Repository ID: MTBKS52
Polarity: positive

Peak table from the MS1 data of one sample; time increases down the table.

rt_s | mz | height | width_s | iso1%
814 | 179.006 | 1.1e1 | 4 | -
815 | 112.521 | 4.0e1 | 10 | -
815 | 143.964 | 6.9e1 | 11 | -
815 | 101.073 | 3.9e1 | 14 | -
815 | 108.026 | 1.8e1 | 5 | -
815 | 126.964 | 1.0e1 | 5 | -
816 | 140.958 | 2.4e1 | 4 | -
816 | 138.979 | 6.1e0 | 5 | -
817 | 622.609 | 9.5e0 | 5 | -
817 | 186.986 | 9.2e1 | 3 | -
817 | 126.974 | 7.7e0 | 3 | -
818 | 111.526 | 7.1e1 | 3 | -
821 | 110.021 | 5.8e1 | 7 | -
821 | 241.895 | 3.0e1 | 7 | -
821 | 285.923 | 1.1e1 | 3 | -
821 | 100.014 | 2.2e1 | 13 | -
822 | 141.001 | 5.8e1 | 14 | -
822 | 575.453 | 1.2e1 | 6 | -
822 | 648.602 | 6.1e0 | 6 | -
822 | 241.876 | 2.5e1 | 5 | -
822 | 147.957 | 1.5e1 | 4 | -
823 | 186.979 | 7.0e1 | 3 | -
823 | 172.974 | 1.4e1 | 6 | -
823 | 661.596 | 7.1e0 | 5 | -
823 | 117.960 | 6.1e0 | 5 | -
824 | 139.993 | 6.2e1 | 27 | -
824 | 112.523 | 5.2e1 | 16 | 15
825 | 443.343 | 1.9e1 | 3 | -
825 | 630.624 | 7.1e0 | 5 | -
825 | 101.019 | 1.1e1 | 4 | -
826 | 620.609 | 9.2e0 | 4 | -
826 | 674.641 | 9.1e0 | 4 | -
827 | 189.003 | 7.1e0 | 5 | -
828 | 183.965 | 2.1e1 | 6 | -
828 | 101.073 | 4.8e1 | 12 | -
828 | 795.603 | 1.9e1 | 4 | -
828 | 490.445 | 9.1e0 | 3 | -
829 | 186.985 | 9.0e1 | 10 | -
829 | 452.399 | 1.6e1 | 4 | -
829 | 113.516 | 9.1e0 | 9 | -
829 | 100.018 | 2.0e1 | 11 | -
830 | 552.545 | 2.0e1 | 4 | -
830 | 517.408 | 6.1e0 | 4 | -
830 | 158.980 | 3.3e1 | 6 | -
830 | 453.464 | 5.1e0 | 5 | -
831 | 143.966 | 8.4e1 | 9 | -
831 | 498.490 | 1.3e1 | 5 | -
831 | 178.993 | 1.0e1 | 7 | -
831 | 780.549 | 8.1e0 | 3 | -
831 | 110.020 | 5.4e1 | 10 | -
831 | 429.342 | 1.3e1 | 3 | -
831 | 454.433 | 1.3e1 | 5 | -
831 | 108.019 | 1.2e1 | 6 | -
833 | 139.031 | 1.2e1 | 5 | -
833 | 482.439 | 1.2e1 | 4 | -
833 | 284.918 | 3.2e1 | 3 | -
833 | 399.317 | 2.3e1 | 6 | -
833 | 385.292 | 1.5e1 | 4 | -
834 | 165.990 | 3.5e1 | 4 | -
834 | 140.998 | 5.2e1 | 4 | -
835 | 142.989 | 2.5e1 | 4 | -
835 | 707.496 | 2.0e1 | 4 | -
835 | 101.505 | 7.7e0 | 5 | -
835 | 145.960 | 3.4e1 | 8 | -
835 | 618.574 | 1.0e1 | 3 | -
836 | 186.980 | 8.6e1 | 2 | -
836 | 636.618 | 1.0e1 | 3 | -
836 | 101.070 | 3.8e1 | 2 | -
836 | 113.522 | 5.3e0 | 5 | -
837 | 493.468 | 9.1e0 | 5 | -
837 | 452.451 | 2.0e1 | 3 | -
837 | 243.869 | 1.9e1 | 3 | -
837 | 542.552 | 9.1e0 | 4 | -
838 | 188.988 | 1.3e1 | 3 | -
838 | 142.995 | 2.6e1 | 6 | -
838 | 454.442 | 1.8e1 | 6 | -
838 | 484.474 | 6.1e0 | 3 | -
839 | 478.461 | 2.4e1 | 5 | -
839 | 180.971 | 1.1e1 | 2 | -
839 | 113.968 | 1.9e1 | 5 | -
840 | 141.961 | 4.6e1 | 3 | -
840 | 354.919 | 1.8e1 | 4 | -
840 | 186.986 | 8.5e1 | 6 | -
840 | 158.965 | 3.7e1 | 5 | -
840 | 125.966 | 1.4e1 | 9 | -
841 | 143.964 | 6.7e1 | 3 | -
841 | 526.514 | 1.6e1 | 5 | -
841 | 110.019 | 4.4e1 | 3 | -
843 | 111.524 | 8.8e1 | 26 | -
843 | 110.022 | 5.4e1 | 4 | -
843 | 115.960 | 1.0e1 | 3 | -
843 | 140.998 | 4.6e1 | 4 | -
843 | 172.985 | 1.4e1 | 4 | -
844 | 113.017 | 5.4e1 | 8 | -
844 | 602.574 | 1.8e1 | 4 | -
844 | 178.997 | 1.2e1 | 4 | -
845 | 538.505 | 1.8e1 | 4 | -
845 | 496.470 | 1.5e1 | 6 | -
845 | 399.303 | 2.5e1 | 4 | -
845 | 574.525 | 1.3e1 | 5 | -
846 | 154.973 | 4.5e1 | 8 | -
846 | 286.903 | 2.5e1 | 4 | -
846 | 592.571 | 2.2e1 | 5 | -
846 | 149.994 | 1.0e1 | 6 | -
846 | 224.997 | 3.3e1 | 6 | -
846 | 115.965 | 1.3e1 | 4 | -
847 | 100.512 | 6.8e1 | 71 | -
847 | 528.431 | 6.4e0 | 5 | -
847 | 478.448 | 2.5e1 | 6 | -
847 | 101.009 | 9.7e0 | 4 | -
848 | 444.398 | 1.1e1 | 3 | -
848 | 113.021 | 5.1e1 | 5 | -
848 | 165.987 | 1.8e1 | 7 | -
848 | 178.994 | 1.3e1 | 4 | -
849 | 662.663 | 1.1e1 | 5 | -
849 | 644.589 | 1.0e1 | 4 | -
850 | 284.917 | 3.7e1 | 3 | -
850 | 143.003 | 2.7e1 | 4 | -
850 | 630.568 | 1.3e1 | 4 | -
851 | 493.474 | 1.4e1 | 4 | -
852 | 502.417 | 1.5e1 | 5 | -
852 | 592.533 | 1.4e1 | 4 | -
852 | 140.958 | 1.2e1 | 4 | -
852 | 186.987 | 9.4e1 | 6 | -
852 | 112.521 | 5.3e1 | 4 | -
852 | 456.444 | 1.1e1 | 4 | -
853 | 101.514 | 1.4e1 | 6 | -
853 | 172.980 | 1.3e1 | 4 | -
853 | 110.021 | 3.4e1 | 7 | -
854 | 468.456 | 2.3e1 | 3 | -
855 | 550.517 | 2.9e1 | 5 | -
855 | 484.493 | 1.0e1 | 4 | -
856 | 143.966 | 7.2e1 | 20 | -
856 | 534.515 | 2.8e1 | 5 | -
856 | 196.005 | 2.3e1 | 4 | -
856 | 125.967 | 9.1e0 | 3 | -
857 | 522.530 | 2.8e1 | 3 | -
857 | 608.612 | 2.8e1 | 5 | -
857 | 144.984 | 2.3e1 | 5 | -
857 | 468.457 | 2.1e1 | 3 | -
858 | 100.010 | 1.4e1 | 3 | -
858 | 138.982 | 1.3e1 | 3 | -
858 | 639.661 | 9.1e0 | 4 | -
858 | 570.495 | 1.9e1 | 5 | -
859 | 493.486 | 2.2e1 | 5 | -
859 | 480.460 | 3.9e1 | 9 | -
859 | 711.475 | 1.8e1 | 3 | -
861 | 518.486 | 3.1e1 | 4 | -
861 | 113.963 | 1.1e1 | 7 | -
861 | 302.905 | 9.6e0 | 5 | -
863 | 564.580 | 2.7e1 | 4 | -
863 | 112.520 | 5.1e1 | 11 | -
864 | 113.020 | 5.0e1 | 15 | -
864 | 110.024 | 4.0e1 | 3 | -
864 | 115.967 | 1.1e1 | 5 | -
864 | 510.513 | 2.7e1 | 5 | -
864 | 413.345 | 9.2e0 | 4 | -
864 | 180.971 | 9.1e0 | 5 | -
864 | 424.366 | 6.8e0 | 6 | -
865 | 111.524 | 8.3e1 | 20 | -
865 | 141.984 | 3.8e1 | 5 | -
865 | 527.520 | 1.3e1 | 6 | -
866 | 154.962 | 1.7e1 | 7 | -
866 | 442.492 | 1.2e1 | 5 | -
867 | 111.522 | 7.0e1 | 4 | -
867 | 139.995 | 5.2e1 | 4 | -
867 | 538.517 | 3.3e1 | 7 | -
867 | 518.476 | 2.8e1 | 4 | -
867 | 644.608 | 2.2e1 | 5 | -
867 | 282.905 | 1.4e1 | 5 | -
867 | 154.992 | 1.2e1 | 3 | -
868 | 582.579 | 2.8e1 | 4 | -
868 | 110.020 | 4.4e1 | 8 | -
868 | 145.960 | 2.6e1 | 5 | -
868 | 526.568 | 1.9e1 | 4 | -
869 | 505.444 | 1.5e1 | 2 | -
870 | 112.521 | 4.8e1 | 7 | -
870 | 692.686 | 1.4e1 | 3 | -
870 | 674.628 | 1.2e1 | 4 | -
871 | 100.018 | 1.8e1 | 8 | -
871 | 572.527 | 1.3e1 | 6 | -
871 | 224.987 | 2.3e1 | 5 | -
871 | 195.996 | 1.8e1 | 3 | -
871 | 153.966 | 1.7e1 | 5 | -
872 | 144.987 | 2.3e1 | 5 | -
872 | 533.462 | 1.5e1 | 8 | -
872 | 578.570 | 4.5e1 | 7 | -
873 | 110.025 | 4.2e1 | 6 | -
873 | 565.532 | 2.3e1 | 5 | -
873 | 139.990 | 6.2e1 | 9 | -
873 | 522.498 | 4.6e1 | 3 | -
874 | 143.965 | 7.8e1 | 13 | -
874 | 606.598 | 3.7e1 | 6 | -
874 | 487.415 | 1.5e1 | 3 | -
875 | 590.550 | 2.6e1 | 3 | -
875 | 621.652 | 1.8e1 | 6 | -
875 | 673.640 | 1.2e1 | 4 | -
875 | 780.560 | 1.0e1 | 3 | -
876 | 604.566 | 3.1e1 | 4 | -
876 | 114.013 | 1.1e1 | 4 | -
